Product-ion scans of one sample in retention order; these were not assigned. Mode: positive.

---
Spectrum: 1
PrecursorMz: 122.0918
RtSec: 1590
mass_to_charge: [77.0383,79.0540,82.0649,106.0650,107.0728,108.0762,120.0805]
i: [0.09,0.10,0.21,0.40,1.00,0.08,0.10]

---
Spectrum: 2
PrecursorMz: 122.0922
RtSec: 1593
mass_to_charge: [79.0542,82.0651,106.0652,107.0730,120.0807]
i: [0.12,0.23,0.44,1.00,0.11]

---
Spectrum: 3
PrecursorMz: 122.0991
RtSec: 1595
mass_to_charge: [79.0543,82.0652,106.0652,107.0730,108.0754,120.0810,122.0967]
i: [0.02,0.03,0.05,0.12,0.01,0.01,1.00]

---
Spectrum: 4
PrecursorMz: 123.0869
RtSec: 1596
mass_to_charge: [79.0545,82.0652,106.0653,107.0730,108.0768,120.0808,121.0885]
i: [0.14,0.26,0.34,1.00,0.08,0.10,0.40]

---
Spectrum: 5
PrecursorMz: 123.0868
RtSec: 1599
mass_to_charge: [79.0542,82.0653,106.0653,107.0730,108.0763,121.0886]
i: [0.13,0.22,0.53,1.00,0.08,0.35]

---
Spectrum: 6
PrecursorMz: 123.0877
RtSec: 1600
mass_to_charge: [79.0543,82.0652,106.0653,107.0732,121.0887]
i: [0.13,0.22,0.37,1.00,0.40]

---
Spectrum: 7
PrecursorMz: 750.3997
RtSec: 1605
mass_to_charge: [226.9507,685.4353,709.3796,710.3826,711.3799,712.3811]
i: [0.05,0.18,1.00,0.41,0.44,0.14]

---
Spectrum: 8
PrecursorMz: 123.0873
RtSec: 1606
mass_to_charge: [79.0543,82.0648,106.0653,107.0729,108.0767,121.0884]
i: [0.10,0.23,0.43,1.00,0.09,0.42]

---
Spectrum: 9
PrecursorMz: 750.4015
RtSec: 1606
mass_to_charge: [685.4368,709.3825,710.3857,711.3826,712.3835]
i: [0.07,1.00,0.41,0.45,0.13]

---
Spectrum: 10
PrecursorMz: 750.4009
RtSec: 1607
mass_to_charge: [709.3820,710.3851,711.3818,712.3828]
i: [1.00,0.40,0.46,0.12]

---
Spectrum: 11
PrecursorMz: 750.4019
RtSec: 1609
mass_to_charge: [709.3812,710.3842,711.3806,712.3829]
i: [1.00,0.42,0.44,0.14]

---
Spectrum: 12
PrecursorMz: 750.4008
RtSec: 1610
mass_to_charge: [709.3821,710.3850,711.3815,712.3838]
i: [1.00,0.43,0.47,0.13]

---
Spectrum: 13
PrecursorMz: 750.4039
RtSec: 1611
mass_to_charge: [709.3810,710.3843,711.3807,712.3823]
i: [1.00,0.45,0.48,0.14]

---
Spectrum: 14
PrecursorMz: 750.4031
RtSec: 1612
mass_to_charge: [709.3828,710.3861,711.3825,712.3842]
i: [1.00,0.43,0.48,0.12]

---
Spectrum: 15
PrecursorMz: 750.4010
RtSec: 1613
mass_to_charge: [709.3832,710.3865,711.3829,712.3846]
i: [1.00,0.43,0.48,0.13]

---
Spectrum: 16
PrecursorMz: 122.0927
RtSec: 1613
mass_to_charge: [79.0544,82.0650,106.0651,107.0729,120.0808]
i: [0.12,0.21,0.43,1.00,0.10]

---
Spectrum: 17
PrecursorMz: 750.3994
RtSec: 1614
mass_to_charge: [709.3828,710.3860,711.3825,712.3845]
i: [1.00,0.45,0.48,0.13]

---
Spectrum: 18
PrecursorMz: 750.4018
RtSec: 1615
mass_to_charge: [709.3829,710.3862,711.3830,712.3845]
i: [1.00,0.42,0.47,0.11]

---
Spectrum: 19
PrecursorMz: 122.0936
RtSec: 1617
mass_to_charge: [79.0542,82.0650,106.0654,107.0731,108.0762,120.0812,122.0967]
i: [0.01,0.03,0.05,0.11,0.01,0.01,1.00]

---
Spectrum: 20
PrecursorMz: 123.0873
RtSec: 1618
mass_to_charge: [77.0382,79.0541,82.0650,106.0653,107.0730,121.0885]
i: [0.08,0.17,0.24,0.44,1.00,0.40]

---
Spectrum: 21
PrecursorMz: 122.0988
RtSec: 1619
mass_to_charge: [79.0542,82.0648,106.0653,107.0729,120.0811,122.0967]
i: [0.01,0.02,0.06,0.11,0.01,1.00]

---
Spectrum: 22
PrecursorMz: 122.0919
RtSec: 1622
mass_to_charge: [79.0541,81.0701,82.0650,106.0654,107.0732,120.0810]
i: [0.09,0.07,0.22,0.44,1.00,0.10]

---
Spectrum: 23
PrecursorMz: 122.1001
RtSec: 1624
mass_to_charge: [79.0543,82.0650,106.0654,107.0730,120.0812,122.0967]
i: [0.02,0.02,0.05,0.12,0.01,1.00]

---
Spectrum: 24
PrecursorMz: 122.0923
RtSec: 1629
mass_to_charge: [79.0546,82.0649,103.9557,106.0651,107.0731,108.0762,120.0809]
i: [0.12,0.22,0.07,0.41,1.00,0.08,0.12]

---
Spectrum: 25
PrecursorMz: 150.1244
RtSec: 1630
mass_to_charge: [121.0885,135.1046,136.1078,148.1122,150.1281]
i: [0.07,0.50,0.05,0.12,1.00]

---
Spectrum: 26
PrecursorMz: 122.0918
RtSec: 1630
mass_to_charge: [79.0542,81.0697,82.0651,94.0650,106.0652,107.0729,108.0758,120.0807]
i: [0.13,0.09,0.20,0.08,0.46,1.00,0.09,0.11]

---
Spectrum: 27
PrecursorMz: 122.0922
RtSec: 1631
mass_to_charge: [77.0386,79.0543,81.0702,82.0654,94.0657,106.0653,107.0732,108.0768,120.0807]
i: [0.07,0.10,0.07,0.15,0.07,0.36,1.00,0.07,0.12]

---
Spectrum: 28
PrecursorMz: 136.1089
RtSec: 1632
mass_to_charge: [120.0810,121.0886,122.0837,134.0964,136.1119]
i: [0.03,0.43,0.04,0.12,1.00]

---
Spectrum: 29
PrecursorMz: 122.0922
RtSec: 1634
mass_to_charge: [77.0391,79.0542,82.0653,106.0654,107.0730,120.0808]
i: [0.10,0.12,0.20,0.50,1.00,0.12]

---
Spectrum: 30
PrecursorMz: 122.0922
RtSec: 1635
mass_to_charge: [79.0539,82.0653,106.0653,107.0731,108.0765,120.0808]
i: [0.16,0.24,0.44,1.00,0.10,0.09]

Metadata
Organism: Pseudomonas aeruginosa
Mass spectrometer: maXis
Sample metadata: strain: PA14; method: positive mode MS/MS, maXis
Data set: Pseudomonas aeruginosa pooled metabolite extracts
Repository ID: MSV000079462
